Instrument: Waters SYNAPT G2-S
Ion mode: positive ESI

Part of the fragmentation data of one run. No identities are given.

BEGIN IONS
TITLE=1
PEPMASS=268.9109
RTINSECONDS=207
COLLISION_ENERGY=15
251.8744 59
208.9452 83
200.9899 63
188.9679 85
183.0918 88
182.9373 71
176.8996 76
143.8612 63
130.9353 59
98.9729 100
END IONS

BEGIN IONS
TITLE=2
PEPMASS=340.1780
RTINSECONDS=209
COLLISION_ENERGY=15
340.1815 100
301.7708 80
288.1138 59
271.2695 72
234.8201 76
229.8829 49
228.8052 49
200.7669 68
172.8563 49
64.9512 58
END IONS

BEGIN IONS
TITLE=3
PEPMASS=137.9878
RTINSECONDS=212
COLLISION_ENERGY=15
98.9643 100
END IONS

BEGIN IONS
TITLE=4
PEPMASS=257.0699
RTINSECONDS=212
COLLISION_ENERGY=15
225.0149 68
197.0956 56
186.0053 95
183.9883 59
175.0968 56
171.8557 100
156.0840 83
141.0742 70
132.9991 65
127.9544 56
END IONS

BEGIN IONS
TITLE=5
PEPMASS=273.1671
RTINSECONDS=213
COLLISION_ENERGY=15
273.1659 100
262.0815 17
193.9327 15
184.9945 15
156.9433 24
138.1231 17
132.9074 13
120.9538 18
88.1242 14
64.0357 20
END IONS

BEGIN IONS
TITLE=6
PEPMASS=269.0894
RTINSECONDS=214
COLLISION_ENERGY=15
228.8846 65
182.9363 100
180.9191 51
180.0617 58
168.9195 63
167.2103 100
153.8616 46
150.9122 68
144.0811 46
113.9646 51
END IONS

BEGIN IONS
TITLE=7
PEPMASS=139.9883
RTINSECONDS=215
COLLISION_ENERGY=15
100.9559 72
98.9660 33
98.9621 100
83.3131 69
END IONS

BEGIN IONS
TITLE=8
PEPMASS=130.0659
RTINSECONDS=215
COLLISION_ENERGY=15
124.9651 36
91.0540 100
61.5430 86
END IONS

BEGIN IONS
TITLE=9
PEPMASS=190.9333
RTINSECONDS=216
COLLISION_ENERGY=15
152.8677 48
151.0563 97
135.0450 83
125.1162 79
111.9669 76
109.9319 100
107.0498 100
103.9544 76
88.9516 52
82.0133 69
END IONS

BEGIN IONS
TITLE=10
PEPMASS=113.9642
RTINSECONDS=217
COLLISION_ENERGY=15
108.0129 35
103.0676 44
102.0383 100
101.9345 93
99.9826 47
80.0592 88
76.0665 33
67.9601 83
END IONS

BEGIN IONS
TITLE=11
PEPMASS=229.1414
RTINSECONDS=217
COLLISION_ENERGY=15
229.1401 37
222.2724 32
191.9413 66
171.9351 47
171.8578 31
167.9212 71
150.9147 100
148.9120 24
132.9044 69
130.9100 32
END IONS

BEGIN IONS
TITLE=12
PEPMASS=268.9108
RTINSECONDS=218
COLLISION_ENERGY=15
266.8707 67
227.9254 76
198.9304 73
198.1309 73
185.8882 87
160.8902 91
153.0218 100
146.0618 85
143.9586 96
63.0211 62
END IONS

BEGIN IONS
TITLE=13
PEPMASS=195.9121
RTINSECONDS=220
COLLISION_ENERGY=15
161.9804 42
158.9668 67
158.0828 44
149.9119 58
122.9665 56
120.9524 100
113.9413 62
104.9585 33
96.9612 48
72.9375 70
END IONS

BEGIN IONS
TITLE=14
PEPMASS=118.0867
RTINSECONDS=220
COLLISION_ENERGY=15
118.0864 100
113.3216 84
END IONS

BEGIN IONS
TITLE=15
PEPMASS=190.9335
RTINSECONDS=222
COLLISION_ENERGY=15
172.1349 29
145.1025 45
107.0511 100
105.9662 27
68.9438 44
67.9471 39
END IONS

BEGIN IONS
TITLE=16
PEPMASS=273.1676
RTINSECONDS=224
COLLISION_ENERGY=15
273.1644 100
236.9280 53
212.9492 58
192.8750 58
191.8626 31
184.9436 42
148.9240 39
133.9121 29
131.9044 45
112.9209 39
END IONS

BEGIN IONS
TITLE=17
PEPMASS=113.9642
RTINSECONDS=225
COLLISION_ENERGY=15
111.0978 100
110.9356 60
109.0566 49
106.0807 43
103.1188 59
95.8667 33
93.0019 61
86.9696 24
78.0843 44
61.0806 38
END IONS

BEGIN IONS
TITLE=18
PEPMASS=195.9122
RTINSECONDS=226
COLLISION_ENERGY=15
156.0647 40
136.0495 38
122.9116 68
120.9394 53
118.9226 53
113.9660 77
108.9969 43
108.0541 43
74.9362 38
72.9380 100
END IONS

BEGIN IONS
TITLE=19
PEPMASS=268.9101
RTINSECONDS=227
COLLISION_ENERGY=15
213.8712 80
210.8809 80
208.8928 69
200.8792 76
196.0882 64
185.8632 62
174.0653 64
166.9319 78
150.9870 100
68.9438 64
END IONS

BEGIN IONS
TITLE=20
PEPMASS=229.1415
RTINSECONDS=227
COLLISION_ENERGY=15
191.9391 34
163.9236 48
162.9512 42
155.0615 39
150.9128 100
132.9045 41
130.9094 64
106.9931 35
72.9398 33
71.9307 42
END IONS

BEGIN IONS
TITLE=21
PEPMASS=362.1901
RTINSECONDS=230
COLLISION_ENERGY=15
346.6723 70
327.8013 66
325.8206 89
285.7216 60
278.8994 100
274.7821 81
262.8241 74
235.8458 70
198.0785 83
195.9608 68
END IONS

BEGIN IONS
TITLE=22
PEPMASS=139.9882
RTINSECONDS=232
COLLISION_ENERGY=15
127.0547 73
115.0540 63
98.9750 59
80.9723 100
END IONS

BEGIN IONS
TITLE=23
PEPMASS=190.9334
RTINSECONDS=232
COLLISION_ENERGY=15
161.1078 61
152.0167 58
107.0499 100
60.9905 61
END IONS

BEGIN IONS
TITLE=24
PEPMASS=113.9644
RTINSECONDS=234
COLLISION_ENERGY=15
97.9504 100
82.9309 34
80.9316 34
80.1072 70
END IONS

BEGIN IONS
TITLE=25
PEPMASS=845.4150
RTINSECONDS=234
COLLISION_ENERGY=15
845.4078 100
793.3398 22
774.4044 32
697.2998 17
662.7474 22
648.7416 18
451.2002 19
314.6869 33
286.1183 22
86.0973 17
END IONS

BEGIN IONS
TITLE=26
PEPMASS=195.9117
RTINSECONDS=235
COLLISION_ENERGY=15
138.9652 50
127.0900 50
124.9033 72
120.9498 42
117.9567 64
113.9627 42
113.9401 44
72.9382 100
END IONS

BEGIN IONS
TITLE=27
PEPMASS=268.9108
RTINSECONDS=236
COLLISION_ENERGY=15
260.8073 61
231.8653 63
198.9286 74
192.8645 56
185.9269 61
182.9265 54
182.8821 67
159.9850 45
157.8902 100
155.8572 56
END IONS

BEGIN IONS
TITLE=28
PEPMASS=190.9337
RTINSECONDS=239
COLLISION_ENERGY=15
152.9055 40
151.0276 32
146.0980 43
138.8995 43
135.0436 100
125.9258 22
104.8890 47
96.9615 35
89.0411 36
71.9391 31
END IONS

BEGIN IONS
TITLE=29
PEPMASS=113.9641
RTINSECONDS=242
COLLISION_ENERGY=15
107.6901 68
106.3357 48
92.6627 71
86.2491 61
84.3782 100
72.3409 45
END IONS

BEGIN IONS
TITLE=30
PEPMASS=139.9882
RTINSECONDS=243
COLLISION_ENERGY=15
133.8312 57
100.9573 67
98.9641 100
END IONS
